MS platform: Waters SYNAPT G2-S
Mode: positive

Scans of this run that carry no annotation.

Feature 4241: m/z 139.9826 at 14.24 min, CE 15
50.9000	23
57.9826	32
98.9568	100
103.0234	80
116.0312	94
122.0661	70
124.0470	41
138.0999	41

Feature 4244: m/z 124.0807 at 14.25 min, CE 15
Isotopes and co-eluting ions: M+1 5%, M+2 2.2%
81.0516	68
83.0526	28
109.0702	25
124.0816	100

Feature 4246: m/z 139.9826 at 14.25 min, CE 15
70.6835	97
95.0561	100
102.5987	94
116.0541	53

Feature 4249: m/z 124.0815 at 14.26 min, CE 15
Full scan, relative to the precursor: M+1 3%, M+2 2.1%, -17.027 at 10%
82.0190	16
107.0547	42
110.0655	36
117.0405	29
124.0790	100

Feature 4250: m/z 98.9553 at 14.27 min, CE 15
88.0916	100

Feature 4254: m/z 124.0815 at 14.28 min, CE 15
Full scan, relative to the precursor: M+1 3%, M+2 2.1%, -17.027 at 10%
66.1046	96
69.9678	74
70.4352	70
105.2798	65
124.0815	100

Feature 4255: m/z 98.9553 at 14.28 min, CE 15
87.3667	100

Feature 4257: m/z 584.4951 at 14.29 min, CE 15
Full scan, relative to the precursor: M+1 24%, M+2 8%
85.0954	58
87.0389	24
113.0513	23
142.0818	73
147.1147	34
200.8660	28
221.1337	29
255.1696	33
266.9579	33
298.2737	42
304.0414	30
339.3394	28
371.2404	35
380.9036	40
401.8038	70
408.3677	31
436.7948	29
454.3366	29
559.1973	29
567.4586	27
569.1841	41
584.4932	100

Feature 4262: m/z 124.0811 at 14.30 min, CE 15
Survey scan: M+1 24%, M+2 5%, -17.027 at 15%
54.3759	16
107.0548	40
124.0840	100

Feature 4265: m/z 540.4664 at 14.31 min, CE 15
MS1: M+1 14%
105.0654	58
110.0303	33
185.8825	40
189.7869	46
215.1259	38
242.2579	38
261.8181	66
267.9735	81
290.0966	51
323.1931	33
355.2868	42
387.1407	39
431.0034	35
435.3760	36
482.8798	79
502.3556	34
505.1692	69
519.4164	53
523.4308	77
524.4388	100
525.4463	33
540.4706	36

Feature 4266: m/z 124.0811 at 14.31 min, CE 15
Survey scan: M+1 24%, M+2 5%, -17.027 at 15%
116.8584	68
124.0795	100

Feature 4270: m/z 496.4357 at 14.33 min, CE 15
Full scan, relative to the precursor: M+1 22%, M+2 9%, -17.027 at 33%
81.0625	32
88.0413	23
89.0533	16
150.9702	35
155.0379	100
181.0985	19
188.1374	18
234.8079	16
266.0722	24
283.1806	21
283.2657	22
355.1671	18
355.3533	29
395.0571	17
410.2148	30
413.1386	13
436.3916	13
456.3280	20
457.3394	49
476.9470	22
479.4070	90
482.4326	19

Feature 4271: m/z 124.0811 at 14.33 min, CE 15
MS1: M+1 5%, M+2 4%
70.0583	100
79.2476	29
105.0964	36
124.0803	62

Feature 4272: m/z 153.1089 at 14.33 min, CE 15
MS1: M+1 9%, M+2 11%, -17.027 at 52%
96.0517	40
127.0496	27
137.1031	23
153.1101	100

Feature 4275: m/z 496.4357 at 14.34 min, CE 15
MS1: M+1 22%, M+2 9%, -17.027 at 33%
89.0512	8
90.9694	12
109.0930	6
135.8512	100
176.1494	10
216.1001	7
248.2005	10
313.0071	9
323.0753	10
331.2231	8
361.1932	10
367.1078	11
410.8006	5
415.3150	15
436.2758	12
436.3831	13
440.1632	7
455.3056	5
455.3485	8
457.3442	12
479.4046	15
480.4102	8

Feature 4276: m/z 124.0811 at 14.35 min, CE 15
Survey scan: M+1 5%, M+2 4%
111.0880	100
124.0808	85

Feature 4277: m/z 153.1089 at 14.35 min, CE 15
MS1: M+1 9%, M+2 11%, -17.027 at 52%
96.9533	33
98.0659	39
108.9145	37
119.0541	36
124.0820	100
126.0993	54
138.0615	41
153.1053	41

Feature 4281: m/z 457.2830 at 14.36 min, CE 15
106.9459	58
170.9993	49
184.8799	69
184.8855	76
233.1627	57
251.2614	36
263.1354	76
311.9885	58
316.9624	42
325.2174	100
327.1306	38
341.2021	41
359.1772	51
361.1729	43
373.1166	92
383.2852	80
385.1305	43
399.4847	73
412.4501	42
425.9009	81
429.1064	72
441.4084	53

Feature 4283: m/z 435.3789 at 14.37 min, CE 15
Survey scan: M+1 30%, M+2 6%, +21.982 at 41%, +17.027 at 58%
108.0400	19
113.0551	52
119.0781	35
170.1449	20
178.0949	62
200.8590	61
200.8629	24
217.8337	19
226.0773	44
227.1960	43
227.2038	31
232.8083	100
325.1496	78
327.9692	75
334.1559	37
359.3264	68
365.2055	19
407.1778	21
431.3983	19

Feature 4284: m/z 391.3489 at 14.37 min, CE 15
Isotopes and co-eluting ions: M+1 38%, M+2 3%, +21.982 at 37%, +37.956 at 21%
73.0922	13
89.0523	27
105.0649	14
135.1110	19
143.0842	19
149.0184	100
186.0080	14
187.1050	19
216.8351	38
217.1116	21
225.1093	20
226.1689	9
255.1625	18
267.1107	24
296.2431	14
308.1205	8
316.8707	18
325.0576	11
335.0452	14
336.1981	18
359.1807	8

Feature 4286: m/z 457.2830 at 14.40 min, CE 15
84.0735	32
122.9855	20
176.0361	25
177.1060	38
204.1212	44
214.8695	80
218.9287	60
239.1794	21
255.1728	31
272.0884	46
279.7059	43
325.2159	25
330.3275	43
341.0200	24
341.0272	43
346.1438	44
396.3112	32
417.0391	21
417.2134	31
426.2806	100
428.1797	23
442.1207	27

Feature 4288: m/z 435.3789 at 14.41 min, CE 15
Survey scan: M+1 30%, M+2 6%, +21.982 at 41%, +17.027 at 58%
105.0112	33
113.0894	19
147.0092	81
177.2126	32
183.9885	27
221.1773	20
227.1990	40
232.8071	19
245.1257	27
299.0893	100
302.1003	20
302.2224	26
321.1019	36
332.9195	22
335.1256	43
336.2021	26
367.2650	59
369.1713	35
377.6523	42
392.1811	38
407.3419	28
421.2502	42

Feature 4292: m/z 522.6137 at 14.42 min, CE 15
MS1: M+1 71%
104.1083	2
190.8648	2
217.2055	4
224.8092	3
227.1911	6
227.2016	4
232.8157	2
270.3098	6
270.3168	2
271.8095	2
298.3463	2
298.3528	4
298.3594	2
325.1891	2
341.1247	2
373.4204	5
453.2705	3
477.0643	2
482.3314	3
484.3564	5
522.6068	73
522.6165	100

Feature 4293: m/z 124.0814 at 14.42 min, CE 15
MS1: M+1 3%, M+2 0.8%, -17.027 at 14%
55.5218	69
57.9743	100
63.3128	91
89.4497	60
107.0550	54

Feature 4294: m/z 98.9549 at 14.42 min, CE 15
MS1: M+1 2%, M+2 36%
82.0604	100
84.4878	67

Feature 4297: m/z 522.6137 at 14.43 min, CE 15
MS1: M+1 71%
105.0629	2
190.9093	1
193.1257	2
202.1144	1
227.1982	9
233.0394	1
252.9884	1
266.8109	1
268.3052	1
270.3156	2
298.3489	5
299.3523	5
325.9337	1
337.4169	1
378.0511	1
385.1870	2
432.2787	2
456.4356	1
475.1703	2
504.8472	1
510.4756	2
522.6133	100

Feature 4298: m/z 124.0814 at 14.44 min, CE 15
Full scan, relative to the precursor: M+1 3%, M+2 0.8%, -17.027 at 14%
123.0597	100
124.0858	70

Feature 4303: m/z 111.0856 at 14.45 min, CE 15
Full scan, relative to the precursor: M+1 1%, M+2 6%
66.9519	73
85.4257	100
91.4942	68

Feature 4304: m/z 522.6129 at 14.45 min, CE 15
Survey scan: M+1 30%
119.0575	2
162.8150	1
227.1979	5
259.8553	1
270.3152	6
298.3456	6
313.3553	1
318.0349	2
318.0804	1
368.4362	1
387.1403	2
387.1756	2
428.8862	2
435.9337	1
450.9145	1
457.3421	2
465.1910	1
471.3634	1
482.9115	1
483.3640	2
498.3510	1
522.6138	100

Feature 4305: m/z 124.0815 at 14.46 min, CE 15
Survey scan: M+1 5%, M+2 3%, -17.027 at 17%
80.0426	59
96.0501	54
124.0809	100

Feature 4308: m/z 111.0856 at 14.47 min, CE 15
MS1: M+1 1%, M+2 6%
66.1982	100
70.0594	67

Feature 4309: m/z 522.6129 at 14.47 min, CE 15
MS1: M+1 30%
100.0797	2
145.9585	1
147.0757	2
184.8853	2
206.9719	2
215.0995	2
227.1978	6
239.2368	2
244.0808	2
270.3216	6
276.1341	1
279.8204	2
284.0535	2
298.3485	2
299.3522	2
389.1684	2
451.2951	1
460.8968	5
465.3551	2
491.3334	3
506.3860	2
522.6132	100

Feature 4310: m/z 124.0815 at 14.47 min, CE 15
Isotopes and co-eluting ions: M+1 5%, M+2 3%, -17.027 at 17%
84.0757	26
124.0808	100

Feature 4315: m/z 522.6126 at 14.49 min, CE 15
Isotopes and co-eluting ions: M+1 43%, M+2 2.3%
81.0649	2
133.0791	2
162.1004	2
184.8868	3
207.2079	2
217.1071	8
227.2005	1
270.3150	6
270.3244	1
284.0352	2
298.3491	7
304.0884	2
318.1129	3
343.1126	2
362.8403	1
389.0521	2
414.1010	1
459.3273	3
464.8752	1
480.6629	2
495.5169	2
522.6151	100

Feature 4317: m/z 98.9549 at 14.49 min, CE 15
68.3159	100

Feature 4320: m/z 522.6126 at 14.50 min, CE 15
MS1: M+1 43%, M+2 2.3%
95.0772	3
184.8962	4
204.0861	4
216.8336	2
227.2045	2
270.3182	7
270.3242	3
271.3234	5
280.2427	4
288.1454	3
297.3363	3
369.1750	5
400.8541	2
412.1396	2
435.3094	3
466.0587	2
484.2409	2
498.1337	3
501.9360	2
509.3856	2
522.6077	44
522.6166	100

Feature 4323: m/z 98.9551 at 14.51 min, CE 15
51.0262	52
53.0345	30
56.0145	54
58.0431	38
58.0693	38
59.9401	100
62.9000	66
71.9975	68
73.0473	35
74.9791	30
76.9316	30
76.9867	46
77.9955	38
79.9749	52
82.8765	98
84.0433	58
85.9898	44
86.9129	52
87.9159	38
90.9465	60
92.1007	32
97.1284	32

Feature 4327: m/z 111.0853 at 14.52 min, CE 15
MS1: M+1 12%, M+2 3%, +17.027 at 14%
76.9279	8
98.9553	27
100.9501	14
111.0850	100

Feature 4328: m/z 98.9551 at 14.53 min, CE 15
98.0652	100

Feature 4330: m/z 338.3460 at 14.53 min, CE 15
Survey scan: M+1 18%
82.0674	43
93.0628	38
115.0789	28
137.9617	38
143.0394	35
154.0363	37
160.0834	32
177.1626	100
189.1090	54
197.8693	42
205.1130	35
212.0570	41
224.0169	31
226.2099	31
249.0924	56
268.2652	64
283.0968	37
306.2321	29
321.3246	29
325.2200	32
338.3414	75
338.3492	36

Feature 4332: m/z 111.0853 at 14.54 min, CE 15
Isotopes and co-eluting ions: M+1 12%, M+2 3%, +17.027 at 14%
83.9309	20
86.9330	18
98.9545	100
98.9594	22
100.9436	28
100.9483	67
111.0882	50

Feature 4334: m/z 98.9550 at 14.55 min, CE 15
51.0589	58
51.9897	28
53.9354	35
54.0138	42
56.9564	22
59.9027	35
63.8854	22
67.9300	30
69.0172	100
69.8805	42
69.9846	45
73.9765	100
75.9015	29
76.0567	30
78.9435	22
80.9139	33
82.0160	62
87.9999	45
89.9549	38
91.9959	32
94.1115	62
96.0178	23

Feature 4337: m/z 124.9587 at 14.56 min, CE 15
70.0579	51
87.7561	100
110.0780	71

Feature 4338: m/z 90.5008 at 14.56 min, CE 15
61.0035	29
61.0173	100
61.0331	49
63.0048	29

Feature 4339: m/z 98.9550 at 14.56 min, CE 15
79.7614	100

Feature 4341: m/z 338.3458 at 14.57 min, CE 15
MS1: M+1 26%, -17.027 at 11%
97.0974	44
110.0983	34
115.1001	31
135.1127	60
137.1023	44
144.0504	80
158.8794	32
185.0768	37
211.8493	60
212.0893	38
230.1118	32
255.8572	100
255.8642	34
256.8495	66
257.0861	35
275.1121	44
279.2549	31
280.8360	40
286.1951	52
303.3028	34
303.3101	53
338.3467	39

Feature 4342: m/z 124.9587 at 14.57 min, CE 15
110.0931	100
111.0819	76

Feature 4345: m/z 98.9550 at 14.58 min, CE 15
52.9388	44
62.9441	25
64.0839	22
67.0270	28
73.9543	18
74.0083	18
81.0622	75
82.9807	57
84.9517	33
86.9904	34
87.9981	100
88.9987	40
92.0126	36
93.0312	18
95.0161	24

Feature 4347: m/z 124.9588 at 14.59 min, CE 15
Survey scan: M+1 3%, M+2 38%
57.0087	6
69.9052	12
80.0915	100
97.0517	15

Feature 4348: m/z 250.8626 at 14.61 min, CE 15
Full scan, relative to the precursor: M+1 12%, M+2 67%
73.9481	42
93.0623	49
101.9812	71
128.8921	46
128.9785	76
140.9092	56
142.0114	81
152.0565	100
152.0763	40
160.9199	56
170.0401	60
170.9006	44
170.9254	94
178.9223	43
180.0081	53
180.8684	71
180.8848	65
188.9117	49
210.9331	72
214.0973	56
218.1273	78
241.9897	42

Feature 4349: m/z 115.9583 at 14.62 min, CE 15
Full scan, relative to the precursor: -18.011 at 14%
95.5145	74
105.2643	100

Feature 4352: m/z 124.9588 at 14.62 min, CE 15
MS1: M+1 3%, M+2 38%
85.5552	100
95.4758	82
109.0713	91

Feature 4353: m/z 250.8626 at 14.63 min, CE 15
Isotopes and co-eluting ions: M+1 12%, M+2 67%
111.8847	36
123.9034	35
126.1200	38
137.8824	42
140.9062	53
140.9918	39
141.9099	35
159.0625	35
159.9871	30
168.9006	59
168.9104	36
170.9027	83
172.0913	34
176.0150	32
184.8823	52
193.8613	77
194.1052	33
195.0750	30
210.0731	35
224.8682	75
236.8691	30
237.0428	100

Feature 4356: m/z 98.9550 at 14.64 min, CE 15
50.8985	71
51.9200	30
54.9377	66
55.9142	22
58.9313	19
66.0380	39
70.0079	100
70.9849	19
77.0612	35
83.0777	34
83.1186	34
84.9221	19
87.9327	43
87.9977	81

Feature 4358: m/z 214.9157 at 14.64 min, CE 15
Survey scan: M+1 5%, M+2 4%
84.9549	54
94.8932	60
106.9445	41
116.9237	25
126.0909	63
127.8348	34
133.9277	31
134.9379	22
135.9184	57
140.9112	53
145.1000	100
148.0814	41
149.0663	90
153.0173	32
173.9916	28
174.0068	72
177.1264	60
191.1055	56
203.1408	35
210.0469	53

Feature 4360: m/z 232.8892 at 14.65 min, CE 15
70.0048	67
79.9713	25
83.0534	53
115.0532	41
131.0443	30
135.0703	25
135.0873	36
137.9605	22
152.9112	100
161.0710	78
172.9267	28
173.9255	41
181.0096	40
187.0242	23
192.9376	25
205.1454	39
214.0344	100
221.1132	39

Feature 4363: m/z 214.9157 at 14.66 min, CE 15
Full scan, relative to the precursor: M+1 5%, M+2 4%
91.0466	54
91.8953	45
92.8989	58
106.9460	85
125.9018	44
128.0568	67
129.0157	51
130.9195	100
135.1118	80
135.9198	79
155.0804	36
158.0927	64
176.0535	78
176.1094	67

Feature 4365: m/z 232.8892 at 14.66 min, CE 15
84.9466	36
116.9478	38
129.0688	38
130.0007	36
132.9480	100
133.9049	49
154.9022	41
168.8903	44
170.0808	79
171.0863	64
199.0590	54
208.1383	90
218.1402	69

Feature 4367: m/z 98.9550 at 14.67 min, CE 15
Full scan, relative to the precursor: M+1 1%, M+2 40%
50.9310	13
51.0716	16
60.0460	18
64.0890	22
64.9602	17
67.0054	24
68.0005	100
68.9578	21
78.9206	14
84.8722	41
88.9941	42
91.9127	17
94.8745	13

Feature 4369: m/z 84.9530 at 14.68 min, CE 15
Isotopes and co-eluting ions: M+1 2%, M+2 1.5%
63.5638	63
71.4313	100
